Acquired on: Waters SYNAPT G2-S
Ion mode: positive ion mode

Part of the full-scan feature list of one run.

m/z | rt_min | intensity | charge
262.129 | 10.96 | 1.5e3 | -
751.220 | 10.96 | 1.3e3 | -
175.119 | 11.04 | 2.7e4 | 1
116.071 | 11.04 | 4.1e3 | -
130.098 | 11.04 | 2.6e3 | -
434.739 | 11.04 | 2.3e3 | 2
297.144 | 11.04 | 2.1e3 | -
404.285 | 11.04 | 1.5e3 | -
158.093 | 11.10 | 4.0e3 | -
239.114 | 11.10 | 3.9e3 | -
261.144 | 11.16 | 2.1e4 | -
550.125 | 11.16 | 7.3e3 | -
348.070 | 11.24 | 2.2e4 | 1
136.062 | 11.24 | 1.1e4 | -
381.079 | 11.24 | 2.4e3 | -
762.226 | 11.24 | 1.4e3 | -
747.191 | 11.44 | 1.9e3 | -
512.769 | 11.44 | 1.5e3 | 2
380.094 | 11.52 | 1.0e4 | 1
364.121 | 11.52 | 2.9e3 | -
425.204 | 11.52 | 2.1e3 | -
519.313 | 11.52 | 1.6e3 | -
437.259 | 11.58 | 2.1e3 | -
451.738 | 11.58 | 1.7e3 | 2
356.190 | 11.58 | 1.6e3 | -
451.735 | 11.64 | 2.0e3 | 2
188.176 | 11.78 | 4.6e4 | -
117.103 | 11.78 | 5.3e3 | -
171.149 | 11.86 | 4.8e4 | 1
100.076 | 11.86 | 2.4e4 | 1
189.135 | 11.86 | 3.3e3 | -
759.894 | 11.86 | 1.4e3 | -
580.295 | 11.86 | 1.4e3 | -
189.160 | 11.92 | 6.5e4 | 1
153.613 | 11.92 | 1.4e3 | -
664.169 | 12.00 | 8.0e3 | -
185.128 | 12.00 | 5.1e3 | 2
234.129 | 12.00 | 3.1e3 | -
240.170 | 12.00 | 2.8e3 | -
306.217 | 12.00 | 2.6e3 | -
144.138 | 12.00 | 2.2e3 | -
746.384 | 12.00 | 1.9e3 | -
334.212 | 12.00 | 1.7e3 | -
134.045 | 12.00 | 1.5e3 | -
242.641 | 12.06 | 3.2e4 | 2
484.275 | 12.06 | 3.0e4 | 1
189.179 | 12.06 | 4.7e3 | -
233.636 | 12.06 | 1.7e3 | -
158.951 | 12.06 | 1.3e3 | -
351.238 | 12.12 | 2.4e3 | -
813.965 | 12.12 | 1.6e3 | -
303.213 | 12.12 | 1.4e3 | -
309.166 | 12.21 | 2.0e3 | -
696.153 | 12.21 | 1.9e3 | -
696.552 | 12.21 | 1.5e3 | -
763.216 | 12.21 | 1.2e3 | -
696.349 | 12.27 | 2.3e3 | -
404.248 | 12.27 | 1.7e3 | -
312.164 | 12.27 | 1.7e3 | -
175.144 | 12.35 | 2.8e3 | -
746.625 | 12.35 | 1.9e3 | -
688.890 | 12.35 | 1.6e3 | -
291.154 | 12.35 | 1.5e3 | -
542.146 | 12.41 | 1.4e4 | -
428.035 | 12.41 | 4.9e3 | -
526.172 | 12.41 | 2.8e3 | -
831.052 | 12.41 | 1.4e3 | -
830.006 | 12.41 | 1.3e3 | -
813.874 | 12.41 | 1.2e3 | -
543.131 | 12.49 | 3.1e4 | 1
527.157 | 12.49 | 8.1e3 | -
775.209 | 12.49 | 7.4e3 | -
658.018 | 12.49 | 3.0e3 | 3
589.292 | 12.49 | 2.6e3 | -
471.217 | 12.49 | 2.4e3 | -
689.042 | 12.49 | 2.3e3 | -
814.340 | 12.49 | 1.9e3 | -
748.382 | 12.49 | 1.6e3 | -
828.866 | 12.49 | 1.3e3 | -
613.157 | 12.55 | 1.1e5 | 1
651.113 | 12.55 | 3.5e4 | 1
635.139 | 12.55 | 1.6e4 | -
484.115 | 12.55 | 1.6e4 | -
355.072 | 12.55 | 8.1e3 | -
130.050 | 12.55 | 4.8e3 | -
831.430 | 12.55 | 2.6e3 | -
746.554 | 12.55 | 1.5e3 | -
759.973 | 12.55 | 1.3e3 | -
811.484 | 12.55 | 1.2e3 | -
813.962 | 12.61 | 3.2e3 | -
746.212 | 12.61 | 2.6e3 | -
290.207 | 12.61 | 2.6e3 | -
688.970 | 12.61 | 1.7e3 | -
416.719 | 12.61 | 1.7e3 | -
813.174 | 12.61 | 1.5e3 | -
509.171 | 12.61 | 1.5e3 | -
746.630 | 12.61 | 1.5e3 | -
444.752 | 12.61 | 1.3e3 | -
130.087 | 12.69 | 4.9e4 | 1
301.152 | 12.69 | 1.5e4 | -
